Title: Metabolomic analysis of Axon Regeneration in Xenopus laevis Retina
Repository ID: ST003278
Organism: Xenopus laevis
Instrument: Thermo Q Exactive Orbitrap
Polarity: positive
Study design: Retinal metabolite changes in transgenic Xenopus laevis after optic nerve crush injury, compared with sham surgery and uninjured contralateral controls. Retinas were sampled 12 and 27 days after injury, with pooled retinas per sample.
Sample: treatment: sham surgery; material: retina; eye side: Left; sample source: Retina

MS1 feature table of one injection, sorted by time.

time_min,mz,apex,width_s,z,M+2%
8.53,168.149,1.2e5,4,-,-
8.53,284.330,1.1e5,5,-,-
8.53,151.035,8.9e4,3,-,-
8.54,113.107,3.2e5,3,-,-
8.60,105.042,6.3e5,3,1,-
8.60,102.091,2.5e5,3,1,-
8.60,273.166,1.9e5,3,1,-
8.60,192.061,1.9e5,4,1,15
8.60,111.092,1.9e5,4,-,-
8.60,83.061,1.6e5,3,-,-
8.60,86.097,1.3e5,3,-,-
8.60,168.149,1.3e5,4,-,-
8.60,284.330,1.3e5,3,1,-
8.60,151.035,1.3e5,4,1,15
8.60,79.990,1.2e5,3,-,-
8.60,255.156,1.1e5,4,-,-
8.60,313.197,9.8e4,4,1,-
8.60,168.113,9.8e4,4,-,-
8.60,217.104,9.1e4,4,1,-
8.60,125.107,8.7e4,4,-,-
8.72,104.107,4.7e5,4,-,-
8.79,113.107,1.3e5,4,-,-
8.82,102.092,2.5e5,4,1,-
8.82,273.166,1.3e5,4,1,-
8.82,86.097,1.1e5,4,-,-
8.82,79.990,1.1e5,4,-,-
8.82,83.061,1.1e5,4,-,-
8.82,105.110,9.9e4,4,-,-
8.82,111.092,8.5e4,4,1,-
8.96,79.990,9.3e4,4,-,-
9.07,104.107,3.9e5,4,-,-
9.17,102.091,3.6e5,4,1,-
9.17,208.039,1.8e5,6,1,-
9.17,83.061,1.8e5,4,-,-
9.17,86.097,1.6e5,4,-,-
9.17,79.990,1.6e5,3,-,-
9.17,111.092,1.1e5,5,-,-
9.17,105.110,1.1e5,4,-,-
9.21,104.107,4.2e5,4,-,-
9.21,273.166,9.2e4,6,1,-
